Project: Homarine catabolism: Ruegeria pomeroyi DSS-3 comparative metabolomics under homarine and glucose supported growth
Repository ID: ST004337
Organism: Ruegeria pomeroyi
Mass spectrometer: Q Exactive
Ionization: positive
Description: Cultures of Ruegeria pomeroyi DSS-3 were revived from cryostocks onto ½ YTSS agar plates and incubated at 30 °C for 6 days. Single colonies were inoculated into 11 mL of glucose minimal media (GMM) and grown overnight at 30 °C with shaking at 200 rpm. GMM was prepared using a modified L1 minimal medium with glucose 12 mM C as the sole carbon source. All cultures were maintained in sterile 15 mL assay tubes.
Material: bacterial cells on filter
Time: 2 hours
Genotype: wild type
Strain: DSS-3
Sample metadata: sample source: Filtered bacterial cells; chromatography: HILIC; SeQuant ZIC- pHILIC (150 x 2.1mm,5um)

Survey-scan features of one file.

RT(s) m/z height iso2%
111 275.1754 1.9e4 -
112 108.0812 9.9e4 -
112 190.0322 7.7e4 -
112 165.1124 6.3e4 -
112 286.1568 3.8e4 -
112 302.1850 3.4e4 -
112 386.2024 2.7e4 -
112 191.0309 2.5e4 -
112 308.1340 2.3e4 -
112 142.0976 2.3e4 -
112 204.1234 2.2e4 -
113 380.1553 1.0e5 -
113 289.1282 7.9e4 -
113 268.1910 2.6e4 -
113 244.2274 2.1e4 -
113 226.8632 1.6e4 -
114 86.0607 1.7e5 -
114 324.1657 7.1e4 -
114 134.0904 6.6e4 -
114 166.1228 1.9e4 -
115 283.1753 1.1e5 -
115 356.1917 9.3e4 -
115 329.1209 6.0e4 -
115 298.1570 4.1e4 -
115 345.1159 3.5e4 -
115 137.1074 2.7e4 -
115 195.0881 2.4e4 -
115 141.0911 2.2e4 -
115 294.1549 1.9e4 -
116 233.1020 1.2e5 -
116 268.1392 5.3e4 -
116 168.1020 4.2e4 -
116 125.0600 3.1e4 -
116 388.2178 2.3e4 -
116 217.1544 1.6e4 -
117 273.0945 1.1e5 -
117 197.1224 5.5e4 -
117 125.0963 3.9e4 -
117 147.0805 2.6e4 -
117 166.0977 2.2e4 -
117 303.1590 2.1e4 -
118 86.0606 1.6e5 -
118 179.1279 4.4e4 -
118 196.1545 2.8e4 -
118 148.0758 2.2e4 -
118 201.0759 1.9e4 -
118 262.1439 1.8e4 -
119 225.1099 5.6e4 -
119 236.1130 4.8e4 -
119 209.1385 3.6e4 -
119 189.1487 2.5e4 -
119 149.0962 2.5e4 -
119 163.1231 2.2e4 -
119 227.1636 1.6e4 -
120 167.1068 9.8e4 -
120 143.1068 9.4e4 -
120 192.1596 8.8e4 -
120 130.0653 3.8e4 -
120 216.1596 3.7e4 -
120 342.1759 3.5e4 -
120 136.0217 3.4e4 -
120 344.1920 3.3e4 -
120 183.0992 3.1e4 -
120 306.1811 2.3e4 -
120 396.1867 2.2e4 -
120 159.0765 1.8e4 -
120 84.0580 1.8e4 -
121 296.1704 2.0e5 -
121 256.1756 1.2e5 -
121 326.2174 9.0e4 -
121 248.2221 7.0e4 -
121 185.1174 6.0e4 -
121 128.1072 4.3e4 -
121 196.0970 3.8e4 -
121 126.0916 2.9e4 -
121 269.0998 2.7e4 -
121 338.1447 2.3e4 -
121 248.1858 2.3e4 -
121 448.2751 1.8e4 -
121 193.1276 1.7e4 -
121 216.0667 1.6e4 -
122 199.0403 4.8e4 -
122 392.2879 2.9e4 -
122 152.0948 2.6e4 -
122 150.0853 2.4e4 -
122 400.2444 2.4e4 -
122 218.2116 2.2e4 -
122 400.8876 2.0e4 -
122 130.0613 2.0e4 -
122 391.9607 1.7e4 -
122 304.2848 1.7e4 -
123 343.2956 6.3e4 -
123 116.1073 5.9e4 -
123 174.1490 5.3e4 -
123 105.0451 4.7e4 -
123 211.0965 2.5e4 -
123 229.1914 2.4e4 -
123 111.0445 2.3e4 -
123 95.0497 2.3e4 -
123 332.1370 1.8e4 -
